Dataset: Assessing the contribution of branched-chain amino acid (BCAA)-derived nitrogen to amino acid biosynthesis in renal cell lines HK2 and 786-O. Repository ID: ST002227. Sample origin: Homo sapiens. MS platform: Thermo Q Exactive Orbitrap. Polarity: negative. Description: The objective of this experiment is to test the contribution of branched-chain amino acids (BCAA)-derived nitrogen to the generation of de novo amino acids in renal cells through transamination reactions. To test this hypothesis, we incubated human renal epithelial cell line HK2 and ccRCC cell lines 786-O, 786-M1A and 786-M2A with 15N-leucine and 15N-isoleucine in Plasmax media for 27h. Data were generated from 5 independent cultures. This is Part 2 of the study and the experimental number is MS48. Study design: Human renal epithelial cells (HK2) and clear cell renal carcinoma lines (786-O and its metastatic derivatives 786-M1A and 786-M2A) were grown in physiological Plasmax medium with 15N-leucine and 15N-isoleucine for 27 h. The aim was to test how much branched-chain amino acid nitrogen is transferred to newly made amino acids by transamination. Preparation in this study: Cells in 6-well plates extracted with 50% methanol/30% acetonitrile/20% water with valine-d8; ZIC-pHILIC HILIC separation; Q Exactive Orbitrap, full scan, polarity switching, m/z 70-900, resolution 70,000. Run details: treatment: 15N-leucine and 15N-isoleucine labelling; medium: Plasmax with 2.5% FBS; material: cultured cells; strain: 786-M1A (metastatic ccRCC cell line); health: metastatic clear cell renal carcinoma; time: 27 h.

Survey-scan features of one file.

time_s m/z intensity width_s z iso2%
1233 168.960 1.1e5 112 - -
1233 256.890 8.3e4 124 - -
1233 115.003 6.7e4 10 - -
1234 128.035 1.1e5 193 - -
1236 144.975 7.6e5 102 - -
1236 195.905 5.4e5 161 - -
1236 117.928 3.2e5 115 - -
1236 103.999 2.7e5 5 - -
1236 143.915 2.5e5 78 - -
1236 107.934 2.1e5 23 - -
1236 114.934 1.5e5 120 - -
1236 196.902 1.3e5 13 - -
1236 118.926 8.8e4 21 - -
1237 84.009 4.7e5 25 - -
1238 191.019 1.6e5 181 - -
1238 125.900 1.4e5 19 - -
1239 99.925 1.2e5 153 - -
1242 240.142 8.7e4 77 1 -
1242 194.951 5.3e4 96 - -
1245 120.972 4.1e5 18 - -
1245 115.003 7.4e4 44 - -
1245 190.918 7.1e4 130 - -
1246 156.942 7.6e5 43 - -
1247 239.139 6.3e5 159 - -
1247 388.833 5.2e4 96 - -
1249 165.019 2.6e5 193 - -
1249 169.098 2.2e5 48 1 -
1249 164.939 7.2e4 113 - -
1250 147.030 5.1e4 37 - -
1252 138.019 4.8e5 7 - -
1252 262.144 7.1e4 62 - -
1252 148.961 5.4e4 122 - -
1255 84.009 4.2e5 9 - -
1255 125.900 1.4e5 12 - -
1256 105.936 4.6e5 13 - -
1258 154.959 7.2e4 131 - -
1259 116.035 6.3e4 210 - -
1260 95.980 2.7e5 57 - -
1260 76.970 1.8e5 21 - -
1260 101.024 1.4e5 53 - -
1261 138.019 5.1e5 12 - -
1261 192.911 1.4e5 36 - -
1261 93.019 5.3e4 207 - -
1263 78.919 1.6e5 22 - -
1267 107.934 2.6e5 8 - -
1268 255.232 3.4e5 28 1 -
1268 76.970 1.7e5 22 - -
1268 125.900 1.6e5 13 - -
1269 146.965 7.5e5 17 - -
1271 283.263 2.7e5 19 1 -
1271 78.919 2.0e5 9 - -
1273 100.040 5.3e4 211 - -
1274 138.019 5.1e5 8 - -
1276 281.150 1.5e5 192 - -
1277 85.029 1.3e5 30 - -
1278 142.917 1.9e5 150 - -
1278 235.121 9.3e4 14 - -
1279 123.902 6.5e5 35 - -
1279 80.917 2.7e5 51 - -
1279 355.186 5.4e4 17 - -
1281 169.849 6.8e5 26 - -
1281 138.019 5.0e5 8 - -
1281 126.905 3.3e5 30 - -
1281 140.919 1.8e5 147 - -
1290 76.970 1.7e5 13 - -
1291 78.919 2.2e5 27 - -
1293 80.917 2.7e5 18 - -
1293 163.896 7.1e4 40 - -
1293 165.894 6.1e4 44 - -
1294 123.902 7.4e5 9 - -
1294 84.009 4.5e5 12 - -
1294 125.900 2.7e5 38 - -
1298 98.024 2.3e5 138 - -
1299 121.029 6.0e5 17 - -
1299 138.019 5.5e5 10 - -
1299 84.009 4.2e5 8 - -
1301 169.849 7.9e5 17 - -
1301 123.902 7.5e5 8 - -
1301 171.847 2.5e5 206 - -
1307 84.009 4.0e5 5 - -
1307 248.972 3.8e5 42 - -
1308 123.902 7.9e5 12 - -
1308 169.849 7.8e5 8 - -
1308 107.934 6.2e5 49 - -
1308 167.851 6.0e5 27 - -
1308 138.019 5.6e5 13 - -
1308 205.159 2.8e5 31 1 -
1308 78.919 1.9e5 12 - -
1310 121.029 6.5e5 12 - -
1310 80.917 2.2e5 5 - -
1315 80.917 2.1e5 74 - -
1316 126.905 3.3e5 17 - -
1317 121.029 6.4e5 9 - -
1317 78.919 1.7e5 22 - -
1317 83.036 7.1e4 113 - -
1323 126.905 3.0e5 19 - -
1323 76.970 1.5e5 5 - -
1325 138.019 5.5e5 13 - -
1325 154.947 3.5e5 47 - -
1325 447.832 5.3e4 49 - -
1328 121.029 6.4e5 10 - -
1328 341.868 5.7e4 83 - -
1330 125.900 2.5e5 19 - -
1330 500.813 8.6e4 170 - -
1332 102.056 1.9e5 147 - -
1332 394.850 1.8e5 206 - -
1332 115.003 7.5e4 103 - -
1333 138.019 6.0e5 7 - -
1333 118.918 1.1e5 12 - -
1333 219.184 8.0e4 119 - -
1334 291.894 9.3e4 190 - -
1334 361.863 5.9e4 9 - -
1336 107.934 5.7e5 9 - -
1336 167.851 4.3e5 42 - -
1336 219.166 7.0e4 19 - -
1336 414.846 5.4e4 121 - -
1337 76.970 1.5e5 13 - -
1341 126.905 2.7e5 9 - -
1341 450.841 6.3e4 102 - -
1342 94.992 3.9e5 7 - -
1343 138.019 5.6e5 12 - -
1345 107.934 5.3e5 10 - -
1346 606.778 5.0e4 48 - -
1347 76.970 1.5e5 16 - -
1349 146.965 8.1e5 12 - -
1350 138.019 6.0e5 18 - -
1350 344.876 8.9e4 159 - -
1352 156.942 2.8e5 123 - -
1355 397.858 7.9e4 115 - -
1356 84.009 4.8e5 40 - -
1363 171.138 4.0e5 38 - -
1366 121.029 6.3e5 34 - -
1368 76.970 1.5e5 8 - -
1368 85.029 1.4e5 99 - -
1368 219.163 8.3e4 136 - -
1369 123.902 7.1e5 71 - -
1369 154.947 4.1e5 44 - -
1372 121.029 6.5e5 32 - -
1373 146.965 7.8e5 34 - -
1373 138.019 6.1e5 12 - -
1373 219.185 8.5e4 150 - -
1376 107.934 6.0e5 52 - -
1377 102.056 1.8e5 18 - -
1382 171.138 4.1e5 30 - -
1384 311.890 8.8e4 123 - -
1388 94.993 2.3e5 25 - -
1388 126.905 2.1e5 18 - -
1388 121.065 5.2e4 208 - -
1389 138.019 6.0e5 10 - -
1390 364.872 8.0e4 159 - -
1393 417.854 6.0e4 92 - -
1398 138.019 5.8e5 5 - -
1398 96.969 2.9e5 67 - -
1402 107.934 5.5e5 8 - -
1403 84.009 4.5e5 26 - -
1403 125.900 2.5e5 74 - -
1403 76.970 1.4e5 14 - -
1404 121.029 6.0e5 6 - -
1404 138.019 5.6e5 5 - -
1408 226.881 6.4e4 198 - -
1411 138.019 6.0e5 7 - -
1411 76.970 1.5e5 7 - -
1412 123.902 7.0e5 10 - -
1412 94.993 2.0e5 12 - -
1413 146.965 7.6e5 12 - -
1413 118.918 5.8e4 7 - -
1415 138.019 5.7e5 5 - -
1416 107.934 5.8e5 22 - -
1416 154.947 5.1e5 49 - -
1416 116.928 2.5e5 21 - -
1416 103.999 2.3e5 76 - -
1418 125.900 2.4e5 5 - -
1422 146.965 7.4e5 14 - -
1422 102.056 1.9e5 97 - -
1422 118.918 6.8e4 7 - -
1424 138.019 5.7e5 8 - -
1430 114.936 2.3e5 149 - -
1433 107.934 5.2e5 21 - -
1433 125.900 2.4e5 27 - -
1437 94.993 1.4e5 14 - -
1438 146.965 6.6e5 12 - -
1438 116.928 2.4e5 15 - -
1442 138.019 6.1e5 18 - -
1446 107.934 5.2e5 5 - -
1446 84.009 4.5e5 17 - -
1447 219.186 8.4e4 83 - -
1448 146.965 7.3e5 17 - -
1450 121.029 6.1e5 25 - -
1451 125.899 2.3e5 5 - -
1451 219.166 6.0e4 9 - -
1452 76.970 1.5e5 8 - -
1457 115.003 7.8e4 105 - -
1459 98.024 2.1e5 49 - -
1459 76.970 1.5e5 8 - -
1460 123.902 7.2e5 65 - -
1460 84.009 3.9e5 7 - -
1460 116.928 2.6e5 40 - -
1461 121.029 6.3e5 14 - -
1461 138.019 5.9e5 13 - -
1461 219.166 8.7e4 14 - -
1465 76.970 1.3e5 6 - -
1466 146.965 7.1e5 22 - -
1471 138.019 5.8e5 7 - -
1473 84.009 4.1e5 5 - -
1475 107.934 5.0e5 15 - -
1475 154.947 4.9e5 56 - -
1479 121.029 6.2e5 13 - -
1479 138.019 6.1e5 16 - -
1479 76.970 1.6e5 17 - -
1486 123.902 6.7e5 8 - -
